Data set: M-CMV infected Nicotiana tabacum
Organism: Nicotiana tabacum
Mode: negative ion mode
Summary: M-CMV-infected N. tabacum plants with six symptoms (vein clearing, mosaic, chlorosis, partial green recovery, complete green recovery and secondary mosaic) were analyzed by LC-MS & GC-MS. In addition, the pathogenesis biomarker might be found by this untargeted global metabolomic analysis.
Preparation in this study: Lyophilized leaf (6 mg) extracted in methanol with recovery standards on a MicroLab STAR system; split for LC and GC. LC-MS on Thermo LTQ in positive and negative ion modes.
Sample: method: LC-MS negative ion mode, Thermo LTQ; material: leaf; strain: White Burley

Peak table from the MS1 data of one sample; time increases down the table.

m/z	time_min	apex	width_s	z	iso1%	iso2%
716.6	5.59	2.1e3	5	-	-	-
611.2	5.59	2.0e3	5	-	-	-
188.3	5.59	1.4e3	3	-	-	-
973.6	5.59	1.3e3	5	-	-	-
881.7	5.59	1.2e3	4	-	-	-
402.0	5.59	1.2e3	4	-	-	-
232.2	5.59	1.1e3	8	-	-	-
603.5	5.59	8.2e2	3	-	-	-
489.4	5.60	4.5e3	2	-	-	-
313.4	5.60	2.7e3	3	-	-	-
869.7	5.60	2.6e3	11	-	-	-
899.4	5.60	2.2e3	3	-	-	-
820.8	5.60	2.0e3	7	-	-	-
651.1	5.60	1.8e3	6	-	-	-
228.3	5.60	1.7e3	5	-	-	-
633.8	5.60	1.6e3	5	-	-	-
810.6	5.60	1.6e3	4	-	-	-
539.6	5.60	1.5e3	4	-	-	-
612.7	5.60	1.5e3	3	-	-	-
826.9	5.60	1.2e3	8	-	-	-
170.1	5.60	1.0e3	4	-	-	-
893.2	5.60	1.0e3	4	-	-	-
887.5	5.61	3.7e3	3	-	-	-
578.3	5.61	2.7e3	4	1	31	-
837.7	5.61	1.7e3	6	-	-	-
593.1	5.61	1.7e3	6	-	-	-
725.7	5.61	1.5e3	3	-	-	-
328.5	5.61	1.5e3	9	-	-	-
627.6	5.61	1.4e3	6	-	-	-
981.8	5.61	1.0e3	3	-	-	-
801.7	5.62	4.5e3	7	1	60	-
816.5	5.62	3.7e3	7	-	-	-
615.5	5.62	2.5e3	5	-	-	-
457.5	5.62	2.3e3	2	-	-	-
562.9	5.62	2.1e3	5	-	-	-
949.4	5.62	2.0e3	5	1	68	-
702.6	5.62	2.0e3	3	-	-	-
591.6	5.62	1.6e3	6	-	-	-
686.8	5.62	1.3e3	7	-	-	-
658.7	5.62	1.3e3	4	-	-	-
812.9	5.62	1.3e3	8	-	-	-
964.8	5.62	9.3e2	3	-	-	-
588.6	5.62	3.5e3	2	-	-	-
848.5	5.62	3.3e3	13	1	75	-
965.8	5.62	1.7e3	4	-	-	-
563.6	5.62	1.7e3	4	-	-	-
961.6	5.62	1.5e3	7	-	-	-
597.5	5.62	1.3e3	5	-	-	-
451.7	5.62	9.0e2	4	-	-	-
888.1	5.63	2.4e3	3	-	-	-
392.8	5.63	2.4e3	11	-	-	-
983.5	5.63	1.8e3	8	-	-	-
383.4	5.63	1.7e3	3	-	-	-
222.4	5.63	1.5e3	4	-	-	-
385.4	5.63	1.2e3	3	-	-	-
141.1	5.63	1.1e3	5	-	-	-
519.6	5.64	3.4e3	8	-	-	-
742.6	5.64	3.1e3	3	-	-	-
535.3	5.64	2.6e3	5	-	-	-
899.7	5.64	1.9e3	6	-	-	-
618.8	5.64	1.8e3	5	-	-	-
853.6	5.64	1.7e3	6	-	-	-
393.4	5.64	1.6e3	2	-	-	-
604.8	5.64	1.5e3	7	-	-	-
175.1	5.64	1.4e3	32	-	-	-
424.5	5.64	9.2e2	4	-	-	-
779.6	5.65	4.5e3	12	-	-	-
776.7	5.65	3.5e3	3	-	-	-
463.6	5.65	3.3e3	2	-	-	-
263.4	5.65	3.1e3	3	-	-	-
736.8	5.65	2.5e3	2	-	-	-
913.5	5.65	1.7e3	4	-	-	-
439.5	5.65	1.5e3	9	-	-	-
609.5	5.65	1.5e3	7	-	-	-
100.0	5.65	1.4e3	4	-	-	-
579.7	5.65	1.3e3	4	-	-	-
785.7	5.65	1.2e3	4	-	-	-
977.5	5.65	1.2e3	5	-	-	-
540.6	5.65	1.1e3	3	-	-	-
594.8	5.65	1.1e3	5	-	-	-
389.0	5.65	2.8e3	5	-	-	-
944.5	5.65	2.6e3	8	-	-	-
398.5	5.65	2.5e3	4	-	-	-
786.6	5.65	1.9e3	6	-	-	-
986.0	5.65	1.7e3	3	-	-	-
901.7	5.65	1.6e3	6	-	-	-
734.6	5.65	1.6e3	6	-	-	-
989.4	5.65	1.6e3	5	-	-	-
962.6	5.65	1.6e3	3	-	-	-
685.8	5.65	1.4e3	7	-	-	-
625.5	5.65	1.1e3	3	-	-	-
987.6	5.65	9.8e2	5	-	-	-
777.6	5.66	4.7e3	6	-	-	-
295.4	5.66	3.6e3	4	-	-	-
398.0	5.66	3.5e3	5	-	-	-
381.0	5.66	3.4e3	4	-	-	-
969.8	5.66	1.9e3	8	-	-	-
606.9	5.66	1.8e3	9	-	-	-
88.0	5.66	1.5e3	10	-	-	-
410.5	5.66	1.4e3	9	-	-	-
